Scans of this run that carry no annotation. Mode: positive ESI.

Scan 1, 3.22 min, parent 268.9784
55.2327:3 65.2044:3 65.7603:2 120.5554:3 224.2675:4 268.9779:100

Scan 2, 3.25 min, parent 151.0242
73.0474:54 81.0707:42 91.0581:28 95.0499:23 95.0855:22 105.0701:46 109.0649:54 117.9663:42 123.0806:48 151.0240:100

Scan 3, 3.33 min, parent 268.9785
129.0945:3 176.2095:3 224.2705:4 268.9779:100

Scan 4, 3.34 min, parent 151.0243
81.0704:25 91.0577:24 95.0496:23 95.0860:23 100.0246:19 107.0856:19 109.0654:38 109.1015:18 123.0810:27 151.0242:100

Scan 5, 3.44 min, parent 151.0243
67.0550:22 73.0475:17 81.0705:44 91.0579:24 95.0859:40 109.0653:32 123.0807:24 128.0190:23 151.0242:100

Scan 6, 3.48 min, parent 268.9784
142.9827:3 143.1184:3 143.1794:3 189.9339:3 224.2710:6 235.1040:3 267.0010:4 268.9780:100

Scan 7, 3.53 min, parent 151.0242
81.0705:43 91.0580:26 93.0705:23 95.0862:45 105.0700:47 109.0653:41 109.1008:34 123.0810:59 123.1168:23 151.0246:100

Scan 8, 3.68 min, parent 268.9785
70.0660:4 218.8307:11 258.1263:3 268.9781:100

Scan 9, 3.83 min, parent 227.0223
65.0724:58 86.0968:100 90.9764:65 94.8945:60

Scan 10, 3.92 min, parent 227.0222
55.0553:23 86.0969:100 90.9771:32

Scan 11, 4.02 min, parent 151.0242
81.0703:51 95.0494:37 95.0858:45 105.0699:44 109.0648:56 109.1014:25 123.0805:43 123.1166:23 133.0649:22 151.0240:100

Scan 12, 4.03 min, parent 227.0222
55.9831:18 71.9192:17 86.0966:42 141.0766:18 146.0271:22 216.8914:30 221.0206:48 227.0186:100

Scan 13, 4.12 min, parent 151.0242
67.0547:38 73.0473:25 81.0703:40 95.0499:27 95.0860:33 105.0701:42 109.0649:64 109.1012:34 123.0799:47 151.0232:100

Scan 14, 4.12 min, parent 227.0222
69.0704:24 86.0971:84 90.9774:21 227.0186:100

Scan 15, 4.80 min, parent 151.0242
67.0548:50 81.0705:79 93.0704:87 95.0497:65 105.0702:64 107.0859:61 109.0653:78 109.1017:78 123.0807:65 151.0246:100

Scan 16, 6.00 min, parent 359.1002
143.8783:8 238.0378:25 256.0490:13 297.0922:21 313.0840:8 315.1013:99 331.0987:11 333.1125:100 341.0832:36 351.1213:14

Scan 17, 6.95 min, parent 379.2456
159.0907:3 245.1291:10 248.0361:4 257.1292:5 316.2314:3 361.2354:12 379.2464:100

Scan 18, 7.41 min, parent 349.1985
77.8872:6 303.3329:10 331.1871:15 349.1980:100

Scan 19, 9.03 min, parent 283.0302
89.0597:3 266.9989:13 268.9456:6 268.9779:100

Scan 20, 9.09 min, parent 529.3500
56.9872:4 74.0968:4 128.1287:5 179.7896:4 218.0317:20 303.3357:5 349.1471:20 367.1578:6 511.3427:5 529.3502:100

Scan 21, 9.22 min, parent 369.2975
74.0972:8 145.1015:9 167.0557:10 186.8220:5 369.2969:100

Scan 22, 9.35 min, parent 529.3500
74.0970:7 310.1715:6 349.1447:10 410.3834:6 434.5306:6 529.3506:100

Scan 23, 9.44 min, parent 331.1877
81.0705:10 85.0649:13 93.0705:10 107.0864:7 109.1017:12 111.0810:6 119.0863:7 135.1166:8 313.1804:7 331.1862:100

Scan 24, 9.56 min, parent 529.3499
93.0872:5 258.1798:5 303.3284:9 511.3451:7 529.3543:100

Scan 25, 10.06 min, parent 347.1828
95.0863:6 303.3205:8 347.1826:100

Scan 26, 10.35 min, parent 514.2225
55.9351:25 72.9378:12 90.9480:16 215.9716:19 233.9821:17 256.0760:24 333.1528:13 334.1679:77 335.1665:100 353.1770:32

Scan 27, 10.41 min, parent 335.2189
93.0705:6 107.0864:5 109.1015:7 121.1013:7 165.1284:6 191.1429:10 207.0997:9 317.2089:9 333.1507:11 335.2193:100

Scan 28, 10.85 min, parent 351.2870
53.0688:5 62.9914:4 81.0705:6 107.0863:5 109.0083:4 217.0751:4 217.9538:5 221.0004:11 241.0731:5 351.2870:100

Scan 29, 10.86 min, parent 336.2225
67.0546:6 93.0705:6 154.1235:7 220.0107:11 220.0314:11 294.2437:10 336.2184:100

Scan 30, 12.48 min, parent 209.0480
57.0646:47 81.0706:78 203.9377:67 209.0475:100

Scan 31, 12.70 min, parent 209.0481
81.0705:81 93.0701:100 99.0399:65 136.8917:63 203.9384:73 209.0485:97

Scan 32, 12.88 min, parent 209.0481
69.0705:62 93.0708:59 198.9491:58 209.0462:100

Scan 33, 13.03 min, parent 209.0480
57.0708:49 81.0704:100 97.1015:61 106.8759:53 118.0345:72 149.0440:54 149.0583:60 203.9396:82 209.0485:95

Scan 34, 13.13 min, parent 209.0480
164.0088:72 206.0928:69 209.0478:100

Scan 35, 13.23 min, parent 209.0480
55.9507:45 128.9648:52 203.9384:79 209.0479:100

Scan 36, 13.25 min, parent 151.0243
81.0706:72 95.0860:100 105.0705:55 109.0653:94 123.0809:85 128.0190:83 151.0246:94

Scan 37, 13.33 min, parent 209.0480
65.8893:58 96.0847:56 141.0505:67 155.0136:58 209.0471:100

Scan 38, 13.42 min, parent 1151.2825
91.0579:13 167.0564:8 225.0438:6 287.0091:6 299.0634:6 355.0700:8 356.0709:5 357.0706:6 361.0274:5 1151.2833:100

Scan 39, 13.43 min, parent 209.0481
51.9814:44 209.0477:100

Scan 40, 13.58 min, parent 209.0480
88.0086:56 196.7702:67 203.9389:91 209.0467:100

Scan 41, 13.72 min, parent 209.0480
149.9244:44 209.0482:100

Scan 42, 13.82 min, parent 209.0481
84.8446:62 95.0859:73 209.0480:100

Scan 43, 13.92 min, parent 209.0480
54.1537:37 76.2260:41 113.2041:44 183.5373:45 188.6478:61 197.6535:51 209.0474:100

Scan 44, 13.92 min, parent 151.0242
51.9963:35 81.0705:48 86.1018:37 95.0859:77 109.0651:49 123.0809:46 128.0193:100 151.0240:56

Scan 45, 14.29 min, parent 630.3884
57.0706:13 68.0064:4 74.0970:100 142.8939:5 174.8897:5 217.2435:31 303.3344:11 378.8989:5 540.5695:5

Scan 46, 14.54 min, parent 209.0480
159.1338:43 164.9281:44 203.9193:43 209.0474:100

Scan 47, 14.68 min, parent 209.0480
167.1320:70 209.0483:100

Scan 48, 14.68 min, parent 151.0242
81.0702:56 95.0862:42 109.0653:34 114.9936:26 123.0805:42 123.1179:26 128.0189:60 146.0284:41 151.0241:100

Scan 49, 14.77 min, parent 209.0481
181.9594:42 203.9385:82 209.0477:100

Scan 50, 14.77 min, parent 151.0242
56.0381:37 95.0860:66 98.9943:39 109.0655:43 109.1017:45 128.0192:93 151.0249:100

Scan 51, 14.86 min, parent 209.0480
72.8880:77 83.0503:83 175.1110:85 209.0472:100

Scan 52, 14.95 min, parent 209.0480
59.0879:69 101.1277:78 182.9596:70 203.9386:100 209.0466:88

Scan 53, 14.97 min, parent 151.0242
75.0269:23 81.0705:57 95.0860:32 97.8842:22 105.0704:34 109.0653:43 123.0810:43 128.0195:63 141.1104:24 151.0242:100

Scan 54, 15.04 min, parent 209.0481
150.9295:52 209.0479:100

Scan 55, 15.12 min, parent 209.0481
182.9519:59 209.0479:100

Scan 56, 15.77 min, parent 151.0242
81.0704:35 91.8925:25 95.0860:33 100.0245:49 105.0702:44 109.0646:32 109.1012:28 128.0193:82 151.0244:100

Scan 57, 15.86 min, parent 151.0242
81.0704:40 95.0857:41 100.0249:37 105.0700:37 109.0645:46 116.9656:30 117.9663:62 128.0195:54 140.9537:28 151.0244:100

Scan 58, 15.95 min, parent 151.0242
57.0681:20 89.8743:21 95.0864:35 105.0698:25 109.1010:26 116.9660:20 123.0804:41 128.0190:34 146.0299:35 151.0240:100

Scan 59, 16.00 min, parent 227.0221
53.9172:15 69.0704:31 86.0969:36 190.8182:15 223.2102:16 224.2770:24 227.0213:100

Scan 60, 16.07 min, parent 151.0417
75.0445:31 93.0546:41 95.0859:63 105.0705:59 107.0858:46 109.0651:52 109.1014:50 123.0806:49 131.9534:98 151.0413:100

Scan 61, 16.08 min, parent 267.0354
73.0474:80 91.0579:100 211.0274:6 227.0221:10 229.0014:34 247.0127:7 251.0042:6 252.9833:22 265.0201:23 267.0347:19

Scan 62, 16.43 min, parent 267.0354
73.0474:100 91.0579:98 211.0272:8 225.0426:6 227.0226:9 229.0019:41 251.0042:9 252.9834:30 265.0196:18 267.0353:18

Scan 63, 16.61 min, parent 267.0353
73.0474:89 91.0579:100 211.0276:5 227.0210:11 229.0016:40 247.0122:10 251.0052:9 252.9835:27 265.0198:18 267.0350:19

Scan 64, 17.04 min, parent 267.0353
73.0474:100 91.0578:93 227.0221:13 229.0014:39 240.9457:6 247.0125:7 251.0041:8 252.9834:23 265.0190:17 267.0350:22

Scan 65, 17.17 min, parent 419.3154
57.0706:39 71.0861:100 85.1019:40 149.0234:73

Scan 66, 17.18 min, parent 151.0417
63.9257:37 68.9124:41 81.0704:40 91.0582:46 93.0370:44 95.0857:93 109.0650:75 109.1013:63 123.0804:59 151.0415:100

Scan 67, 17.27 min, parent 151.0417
67.0548:32 81.0703:61 91.0579:38 93.0546:54 95.0495:33 95.0861:76 103.0534:29 109.0655:47 123.0802:34 151.0420:100

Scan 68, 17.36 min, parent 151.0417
73.0474:54 75.0442:35 81.0704:40 91.0577:44 93.0546:50 95.0342:31 95.0861:71 109.0654:71 109.1015:44 151.0425:100

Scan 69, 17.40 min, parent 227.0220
75.8826:24 86.0968:25 217.7548:100

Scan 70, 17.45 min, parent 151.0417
73.0475:34 77.0234:24 81.0704:34 91.0580:27 93.0548:35 95.0858:55 109.0650:44 109.1017:41 123.1170:28 151.0420:100

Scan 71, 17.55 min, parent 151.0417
73.0475:33 75.0442:38 81.0700:24 91.0577:48 93.0365:25 93.0542:29 95.0857:58 109.0648:48 109.1013:34 151.0414:100

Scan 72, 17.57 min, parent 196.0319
80.0908:100 111.9417:93 196.0320:99

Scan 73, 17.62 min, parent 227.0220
69.0708:39 217.9861:57 218.0110:100

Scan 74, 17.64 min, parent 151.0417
75.0267:28 75.0443:32 81.0704:40 91.0577:30 93.0371:35 95.0860:61 109.0651:51 109.1012:51 123.1176:29 151.0415:100

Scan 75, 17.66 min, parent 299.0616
73.0474:28 75.9791:20 91.0579:28 91.8624:19 102.0361:20 268.9970:45 285.0289:100 299.0608:24

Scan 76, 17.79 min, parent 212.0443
54.7719:66 117.7143:77 138.6895:75 139.8042:72 160.6404:70 188.2521:83 212.0479:100

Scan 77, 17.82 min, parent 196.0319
118.9006:55 135.9088:55 165.1456:57 196.0322:100

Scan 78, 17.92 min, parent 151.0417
73.0475:35 75.0442:36 81.0702:41 91.0576:57 93.0370:35 93.0545:55 95.0858:78 105.0702:44 109.0653:34 151.0415:100

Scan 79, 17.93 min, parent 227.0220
69.0703:17 217.8644:100 227.0190:36

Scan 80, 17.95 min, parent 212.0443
149.1201:60 212.0455:100

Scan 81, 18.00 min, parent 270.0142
73.0470:89 91.0577:71 220.2064:46 220.2274:63 255.9606:61 267.9982:100

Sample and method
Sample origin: Synechococcus sp. PCC 7502
Mass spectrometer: Q Exactive HF
Material: culture supernatant
Extract: solid phase extraction
Setting: shaking flask culture
Project: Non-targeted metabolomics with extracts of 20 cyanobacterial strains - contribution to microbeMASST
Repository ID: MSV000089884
